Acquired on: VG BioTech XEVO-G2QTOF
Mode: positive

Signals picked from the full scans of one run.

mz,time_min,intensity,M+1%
595.167,4.41,1.2e3,-
606.270,4.41,7.9e2,-
207.066,4.41,5.4e2,-
662.218,4.41,4.6e2,69
287.058,4.41,4.6e2,-
578.282,4.41,5.8e2,-
606.260,4.42,7.7e2,-
604.247,4.42,6.3e2,-
636.257,4.42,4.4e2,-
317.065,4.42,8.2e2,-
576.270,4.42,4.9e2,-
664.206,4.42,4.3e2,-
110.020,4.42,5.6e2,-
604.260,4.42,1.2e3,-
1354.440,4.42,5.0e2,-
416.263,4.43,1.2e3,34
479.120,4.43,4.9e2,-
662.233,4.43,9.0e2,-
317.063,4.43,6.9e2,-
1355.465,4.43,5.5e2,-
416.269,4.43,1.2e3,-
604.247,4.43,6.1e2,-
605.267,4.43,4.8e2,-
317.069,4.43,5.0e2,-
151.112,4.43,4.5e2,-
1354.463,4.43,6.4e2,-
652.227,4.43,5.8e2,-
609.158,4.43,5.0e2,-
595.158,4.44,6.5e2,-
449.115,4.44,9.0e2,-
595.171,4.44,6.9e2,-
163.147,4.44,4.8e2,-
410.170,4.44,4.8e2,-
192.147,4.44,5.3e2,-
410.158,4.45,5.8e2,-
371.206,4.45,1.3e3,-
606.274,4.45,7.4e2,-
1019.393,4.45,6.7e2,-
527.193,4.45,5.7e2,-
583.237,4.46,5.5e2,-
210.154,4.46,4.8e2,-
111.020,4.46,6.2e2,-
609.163,4.46,4.9e2,-
706.201,4.47,5.5e2,-
606.283,4.47,4.5e2,-
583.224,4.47,8.9e2,-
677.245,4.47,6.2e2,-
565.214,4.47,7.6e2,21
207.065,4.47,4.8e2,-
535.112,4.47,5.3e2,-
588.264,4.48,4.4e2,-
836.294,4.48,4.6e2,-
677.234,4.48,6.4e2,-
535.102,4.48,5.7e2,-
706.225,4.49,7.7e2,67
636.229,4.49,5.5e2,-
163.039,4.49,4.3e2,-
449.111,4.49,6.4e2,-
677.241,4.49,8.1e2,-
633.195,4.50,4.5e2,-
835.280,4.50,9.8e2,-
545.208,4.50,5.4e2,-
173.130,4.50,4.5e2,-
679.262,4.50,5.7e2,-
834.298,4.50,8.0e2,-
173.136,4.51,6.0e2,-
660.236,4.51,7.9e2,43
706.229,4.51,7.5e2,-
449.106,4.51,7.8e2,-
677.248,4.51,7.2e2,-
545.197,4.51,5.0e2,-
173.127,4.51,4.4e2,-
410.158,4.51,5.3e2,-
1021.438,4.51,4.4e2,39
411.165,4.51,5.7e2,-
393.190,4.51,5.6e2,-
660.253,4.52,1.0e3,30
449.119,4.52,5.3e2,-
633.201,4.52,6.7e2,-
528.200,4.52,4.7e2,-
107.083,4.52,4.6e2,-
509.176,4.52,1.2e3,-
1060.427,4.52,8.1e2,-
741.400,4.52,5.3e2,-
434.106,4.52,1.0e3,-
410.175,4.52,7.5e2,-
777.233,4.53,9.8e2,-
673.224,4.53,8.6e2,40
449.109,4.53,7.9e2,-
778.275,4.53,5.8e2,-
173.132,4.53,1.3e3,-
158.959,4.53,5.9e2,-
353.194,4.53,4.8e2,-
741.411,4.53,9.1e2,-
163.148,4.53,8.2e2,-
164.039,4.53,6.0e2,-
633.214,4.53,5.9e2,-
661.249,4.53,4.5e2,-
964.514,4.53,4.9e2,-
638.248,4.53,4.5e2,-
